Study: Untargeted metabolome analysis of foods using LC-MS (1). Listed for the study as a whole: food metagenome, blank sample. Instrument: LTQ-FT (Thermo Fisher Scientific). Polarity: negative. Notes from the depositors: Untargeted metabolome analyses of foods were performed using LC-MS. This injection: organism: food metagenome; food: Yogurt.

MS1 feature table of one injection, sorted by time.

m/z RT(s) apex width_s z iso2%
666.350 2897 3.3e4 17 1 -
897.519 2913 1.3e4 16 1 14
1116.576 2921 2.6e4 29 1 20
629.387 2921 2.1e4 13 1 -
690.546 2924 8.1e3 16 - -
613.822 2924 6.8e3 8 - -
903.423 2924 6.2e3 16 1 -
741.357 2926 2.5e4 17 1 -
789.185 2926 6.1e3 36 - -
613.809 2929 1.4e4 11 - -
690.533 2929 1.3e4 11 - -
1027.060 2929 1.1e4 17 2 -
789.172 2929 9.3e3 20 - -
552.429 2929 8.7e3 20 - -
394.594 2929 7.6e3 17 - -
951.463 2931 1.5e4 14 1 -
962.254 2931 1.4e4 20 - -
1044.547 2931 8.4e3 14 2 -
518.840 2931 6.2e3 22 - -
817.429 2933 2.3e4 14 1 -
1389.679 2933 1.2e4 11 1 46
1353.630 2933 1.1e4 11 1 29
789.138 2933 9.9e3 7 - -
1353.606 2933 8.3e3 9 1 -
424.926 2933 6.5e3 9 - -
690.521 2935 1.3e4 17 - -
1018.514 2935 1.1e4 20 2 -
1253.664 2938 3.5e4 17 1 -
1128.571 2943 4.1e4 17 1 21
1071.549 2946 8.7e3 15 1 22
702.418 2952 9.4e3 14 1 -
690.534 2958 2.0e4 25 - -
613.810 2958 1.8e4 27 - -
552.434 2958 1.3e4 11 - -
920.701 2958 7.7e3 67 - -
502.214 2958 5.9e3 13 - -
1332.713 2961 2.3e4 17 1 -
885.984 2961 1.9e4 12 2 -
843.104 2961 1.8e4 67 - -
562.955 2961 1.8e4 67 - -
519.214 2961 1.7e4 55 1 -
750.210 2961 1.7e4 62 - -
614.744 2961 1.7e4 59 - -
967.430 2961 1.6e4 64 - -
612.650 2961 1.4e4 64 - -
516.976 2961 1.4e4 67 - -
747.095 2961 1.3e4 62 - -
560.325 2961 1.3e4 62 - -
748.649 2961 1.3e4 64 - -
561.199 2961 1.3e4 67 - -
789.178 2961 1.2e4 22 - -
673.226 2961 1.2e4 55 - -
675.755 2961 1.1e4 64 - -
1124.127 2961 9.8e3 70 - -
518.840 2961 8.9e3 64 - -
1021.061 2961 8.9e3 20 2 -
1381.031 2961 8.9e3 17 - -
610.571 2961 8.8e3 64 - -
615.797 2961 8.4e3 17 - -
845.085 2961 7.9e3 55 - -
671.968 2961 7.8e3 22 - -
846.078 2961 7.8e3 58 - -
1354.018 2961 7.6e3 21 - -
674.488 2961 7.5e3 55 - -
460.363 2961 6.9e3 26 - -
479.853 2961 6.8e3 55 - -
1343.900 2961 6.8e3 24 - -
1348.939 2961 6.5e3 33 - -
480.494 2961 6.5e3 55 - -
482.104 2961 6.4e3 40 - -
564.723 2961 6.0e3 52 - -
518.093 2961 5.9e3 50 - -
519.589 2961 5.8e3 59 2 -
1044.065 2963 2.6e4 17 2 -
964.836 2963 2.0e4 52 - -
690.510 2963 1.8e4 17 - -
962.255 2963 1.7e4 64 - -
517.720 2963 1.7e4 55 - -
613.789 2963 1.6e4 17 - -
562.076 2963 1.5e4 65 - -
959.688 2963 1.4e4 62 - -
789.160 2963 1.3e4 20 - -
552.411 2963 1.3e4 17 - -
677.026 2963 1.3e4 62 - -
563.838 2963 1.1e4 52 - -
481.136 2963 9.8e3 57 - -
518.466 2963 9.2e3 59 - -
847.074 2963 9.2e3 62 - -
613.695 2963 8.5e3 64 - -
424.933 2963 8.5e3 13 - -
1412.395 2963 8.1e3 12 - -
839.172 2963 8.0e3 64 - -
520.717 2963 7.7e3 55 - -
460.344 2963 7.0e3 17 - -
483.724 2963 6.9e3 70 - -
966.131 2963 6.7e3 60 - -
481.781 2963 6.4e3 40 - -
502.196 2963 6.2e3 12 - -
483.074 2963 6.2e3 70 - -
613.799 2965 1.6e4 20 - -
552.419 2965 1.1e4 19 - -
394.584 2965 9.4e3 17 - -
424.938 2965 7.7e3 14 - -
923.484 2968 1.6e4 16 1 -
552.427 2968 8.1e3 25 - -
424.951 2968 7.2e3 28 - -
1498.797 2970 1.1e4 16 2 -
1285.679 2970 8.9e3 16 - -
1396.220 2970 6.6e3 16 - -
827.951 2972 2.9e4 18 2 -
1254.125 2972 2.4e4 11 2 -
1272.170 2972 1.7e4 16 2 -
1215.594 2972 7.0e3 20 - -
895.952 2974 1.4e4 11 2 -
690.551 2974 1.1e4 15 - -
613.826 2974 1.0e4 18 - -
1251.623 2974 8.0e3 25 1 -
394.605 2974 6.1e3 18 - -
1278.642 2977 7.9e3 23 1 -
459.164 2979 2.0e4 15 1 -
789.191 2979 9.4e3 24 - -
1183.612 2981 1.1e4 18 - -
552.416 2981 9.0e3 30 - -
1059.555 2983 2.1e4 21 2 -
690.521 2983 1.6e4 14 - -
613.800 2983 1.6e4 14 - -
1164.573 2983 1.2e4 25 2 -
789.163 2983 1.2e4 14 - -
736.898 2983 1.1e4 14 2 -
1381.015 2983 8.8e3 14 - -
1019.557 2983 8.4e3 18 - -
889.437 2983 7.1e3 14 2 -
460.353 2983 6.0e3 33 - -
552.426 2985 9.7e3 12 - -
1042.030 2985 9.3e3 21 - -
394.589 2985 9.0e3 12 - -
907.453 2985 9.0e3 18 2 -
1182.610 2985 7.9e3 21 2 -
424.940 2985 7.7e3 16 - -
1184.113 2985 7.0e3 18 - -
713.897 2985 7.0e3 16 - -
731.885 2985 6.7e3 14 2 -
867.452 2987 2.4e4 16 2 -
690.533 2987 1.3e4 17 - -
1127.651 2987 8.3e3 60 - -
1122.374 2987 8.0e3 46 - -
1125.887 2987 7.1e3 53 - -
1073.568 2987 6.9e3 18 2 -
1020.058 2989 1.1e4 14 - -
1069.558 2989 1.1e4 14 1 15
789.177 2989 8.7e3 17 - -
552.432 2989 7.1e3 13 - -
1076.069 2993 6.4e3 6 - -
690.506 2998 1.2e4 12 - -
613.785 2998 1.2e4 16 - -
789.148 2998 9.2e3 14 - -
552.406 2998 7.0e3 12 - -
394.576 2998 5.8e3 13 - -
1070.094 3000 3.7e4 17 2 -
1083.603 3000 1.4e4 14 2 -
1101.092 3000 7.8e3 12 2 -
613.817 3007 8.6e3 22 - -
789.190 3007 5.9e3 19 - -
1353.235 3009 6.2e3 19 2 -
935.452 3012 8.7e3 15 1 -
613.793 3017 6.2e3 26 - -
1140.617 3022 1.5e4 21 2 -
880.485 3042 5.9e3 14 2 -
885.465 3056 2.1e4 17 2 -
1151.611 3060 1.3e4 20 2 -
779.415 3063 2.3e4 15 2 -
802.417 3063 1.8e4 15 2 -
1491.227 3074 2.1e4 8 1 -
1111.623 3074 7.7e3 17 2 -
1134.626 3074 7.1e3 14 2 -
1490.795 3083 2.9e4 28 - -
1370.671 3083 1.7e4 25 - -
690.511 3083 5.9e3 33 - -
1388.228 3088 3.2e4 20 - -
1372.746 3088 1.2e4 20 - -
1400.734 3088 1.1e4 18 - -
1389.729 3088 7.9e3 18 - -
1369.809 3088 7.2e3 20 - -
428.205 3090 2.3e4 21 1 -
789.194 3090 7.9e3 11 - -
1370.169 3096 2.9e4 23 1 -
1388.728 3096 2.4e4 20 - -
1387.226 3096 2.0e4 23 2 -
1401.236 3096 1.7e4 18 1 -
1370.645 3096 9.6e3 18 - -
1279.131 3098 2.2e4 16 - -
1389.229 3098 1.8e4 23 - -
1279.629 3098 1.4e4 11 - -
1296.176 3098 1.3e4 11 2 -
1401.738 3098 1.3e4 21 - -
1051.491 3098 1.1e4 14 - -
1310.185 3098 7.3e3 18 2 -
1143.118 3101 2.1e4 9 2 -
1211.622 3101 1.8e4 18 1 -
1211.148 3101 1.6e4 20 - -
502.221 3101 9.8e3 14 - -
1481.826 3101 7.4e3 18 2 -
1227.143 3101 6.5e3 20 - -
522.228 3101 6.2e3 33 - -
967.428 3103 2.1e4 34 - -
959.690 3103 1.8e4 36 - -
552.431 3103 1.6e4 22 - -
846.077 3103 1.3e4 30 - -
1161.711 3103 1.1e4 16 1 -
845.084 3103 1.1e4 36 - -
1104.837 3103 9.5e3 18 - -
615.795 3103 8.8e3 32 - -
519.589 3103 8.7e3 32 2 -
502.213 3103 7.7e3 33 - -
520.340 3103 7.1e3 32 - -
840.153 3103 6.7e3 33 - -
517.349 3103 6.4e3 30 - -
559.890 3103 6.0e3 27 - -
670.717 3103 5.9e3 30 - -
749.429 3103 5.9e3 22 - -
562.955 3105 2.7e4 32 - -
614.743 3105 2.6e4 32 - -
964.835 3105 2.6e4 33 - -
517.721 3105 2.4e4 32 - -
519.214 3105 2.3e4 32 1 -
962.255 3105 2.3e4 38 - -
562.076 3105 2.2e4 32 - -
612.650 3105 2.1e4 32 - -
516.977 3105 2.1e4 32 - -
1124.127 3105 2.0e4 27 - -
613.820 3105 2.0e4 16 - -
560.326 3105 2.0e4 34 - -
677.025 3105 2.0e4 29 - -
561.199 3105 1.9e4 32 - -
789.181 3105 1.8e4 24 - -
747.096 3105 1.8e4 37 - -
673.226 3105 1.6e4 32 - -
518.466 3105 1.6e4 30 - -
675.754 3105 1.5e4 32 - -
1162.089 3105 1.5e4 11 - -
613.695 3105 1.5e4 30 - -
563.837 3105 1.4e4 34 - -
610.572 3105 1.4e4 34 - -
1184.708 3105 1.3e4 13 1 -
1381.032 3105 1.3e4 18 - -
1149.146 3105 1.2e4 13 - -
520.716 3105 1.2e4 24 - -
1343.903 3105 1.2e4 15 - -
518.840 3105 1.2e4 38 2 -
483.074 3105 1.1e4 32 - -
1354.014 3105 1.1e4 22 - -
424.955 3105 1.0e4 18 - -
674.488 3105 9.6e3 32 - -
559.455 3105 9.4e3 29 - -
1050.490 3105 9.3e3 18 - -
481.781 3105 9.2e3 27 - -
564.721 3105 9.1e3 29 - -
482.103 3105 9.1e3 29 - -
483.723 3105 9.1e3 32 - -
671.970 3105 8.7e3 32 - -
561.637 3105 7.4e3 32 - -
480.815 3105 7.1e3 24 - -
611.609 3105 7.1e3 26 - -
552.418 3105 6.8e3 16 - -
1149.650 3105 6.6e3 15 - -
1162.593 3105 6.4e3 14 - -
1125.641 3105 6.0e3 20 2 -
480.174 3105 5.9e3 32 - -
1187.172 3108 3.5e4 18 - -
843.104 3108 2.8e4 32 - -
613.806 3108 2.8e4 22 - -
750.210 3108 2.5e4 29 - -
552.421 3108 2.0e4 13 - -
1120.627 3108 1.9e4 27 - -
748.649 3108 1.9e4 29 - -
1127.648 3108 1.8e4 18 - -
1211.117 3108 1.7e4 9 1 -
1122.374 3108 1.6e4 24 - -
424.946 3108 1.6e4 20 - -
394.591 3108 1.6e4 20 - -
1125.885 3108 1.4e4 20 - -
481.137 3108 1.4e4 36 - -
1184.212 3108 1.3e4 20 2 -
460.356 3108 1.1e4 28 - -
502.206 3108 1.0e4 26 - -
751.777 3108 1.0e4 29 - -
560.762 3108 9.8e3 27 - -
1129.418 3108 9.6e3 18 - -
539.602 3108 9.6e3 22 - -
518.093 3108 9.5e3 32 - -
1187.672 3108 8.1e3 16 - -
450.507 3108 8.1e3 31 - -
269.802 3108 8.0e3 13 - -
562.515 3108 7.8e3 27 - -
1348.939 3108 7.5e3 37 - -
480.494 3108 7.2e3 34 - -
750.992 3108 6.8e3 30 - -
368.285 3108 6.4e3 20 - -
368.290 3108 6.2e3 29 - -
957.138 3108 6.2e3 20 - -
745.548 3108 6.2e3 32 - -
747.872 3108 6.0e3 20 - -
1162.211 3108 5.9e3 14 - -
424.949 3110 1.4e4 13 - -
394.596 3110 1.4e4 28 - -
847.073 3110 1.3e4 30 - -
839.173 3110 1.3e4 32 - -
479.854 3110 9.7e3 32 - -
966.130 3110 9.5e3 31 - -
539.593 3110 9.1e3 15 - -
841.134 3110 8.1e3 24 - -
1182.153 3110 7.8e3 17 - -
516.235 3110 6.6e3 35 - -
1226.641 3110 6.4e3 25 1 -
1233.131 3110 6.2e3 16 1 -
960.971 3110 6.0e3 31 - -
613.796 3112 2.3e4 10 - -
789.166 3112 2.2e4 18 - -
394.587 3112 1.4e4 15 - -
424.939 3112 1.3e4 20 - -
920.689 3112 1.0e4 10 - -
1210.147 3112 1.0e4 20 2 -
460.350 3112 8.9e3 18 - -
502.199 3112 8.5e3 13 - -
1148.645 3112 7.7e3 17 - -
690.516 3116 1.6e4 18 - -
1156.669 3118 6.7e3 22 2 -
1134.613 3118 6.3e3 14 2 -
1158.079 3120 2.1e4 22 - -
789.196 3120 7.6e3 24 - -
1191.119 3120 6.2e3 22 1 -
1158.559 3120 5.9e3 17 - -
1188.121 3123 2.7e4 20 2 -
1205.612 3123 9.7e3 20 2 -
1183.583 3123 9.1e3 16 - -
394.600 3123 7.9e3 16 - -
1222.103 3123 6.7e3 13 2 -
1228.599 3123 6.5e3 13 2 -
1206.583 3126 6.3e3 21 2 -
1269.205 3134 2.7e4 18 2 -
690.524 3134 6.5e3 10 - -
930.512 3141 2.3e4 16 1 -
1447.280 3141 9.1e3 21 2 -
789.188 3156 8.5e3 14 - -
1093.573 3156 6.6e3 17 1 -
690.541 3158 1.2e4 23 - -
1381.047 3158 6.7e3 26 - -
424.953 3158 6.7e3 19 - -
843.104 3161 1.7e4 19 - -
613.834 3161 1.7e4 11 - -
562.955 3161 1.6e4 19 - -
962.256 3161 1.5e4 19 - -
519.214 3161 1.4e4 19 1 -
614.742 3161 1.3e4 19 - -
750.210 3161 1.3e4 19 - -
561.200 3161 1.2e4 19 - -
789.207 3161 1.1e4 20 - -
560.327 3161 1.1e4 19 - -
675.754 3161 1.0e4 19 - -
552.451 3161 9.7e3 23 - -
1099.598 3161 8.5e3 23 2 -
481.137 3161 8.2e3 19 - -
518.467 3161 8.0e3 19 - -
563.836 3161 7.9e3 19 - -
394.610 3161 7.7e3 31 - -
847.071 3161 7.6e3 19 - -
839.175 3161 7.3e3 19 - -
846.076 3161 6.6e3 22 - -
1348.938 3161 6.5e3 17 - -
1343.905 3161 6.0e3 17 - -
690.510 3164 1.7e4 22 - -
964.834 3164 1.7e4 19 - -
613.789 3164 1.6e4 17 - -
517.721 3164 1.4e4 19 - -
967.426 3164 1.3e4 19 - -
562.076 3164 1.3e4 19 - -
1120.628 3164 1.2e4 19 - -
612.651 3164 1.2e4 19 - -
1124.127 3164 1.2e4 19 - -
516.978 3164 1.1e4 22 - -
959.692 3164 1.1e4 19 - -
677.024 3164 1.1e4 22 - -
747.097 3164 1.0e4 19 - -
673.227 3164 9.7e3 22 - -
748.650 3164 9.5e3 19 - -
1127.646 3164 9.1e3 19 - -
1122.375 3164 8.1e3 19 - -
610.573 3164 7.9e3 19 - -
1125.884 3164 7.4e3 17 - -
613.695 3164 7.3e3 22 - -
518.840 3164 6.9e3 19 - -
845.083 3164 6.5e3 19 - -
1208.630 3167 1.1e4 14 2 -
552.436 3167 7.9e3 31 - -
613.817 3169 1.1e4 38 - -
1234.665 3178 3.1e4 21 2 -
1064.615 3178 1.4e4 15 1 27
529.267 3200 7.4e3 30 1 -
1067.524 3206 1.0e4 15 1 14
1108.538 3206 8.0e3 15 1 18
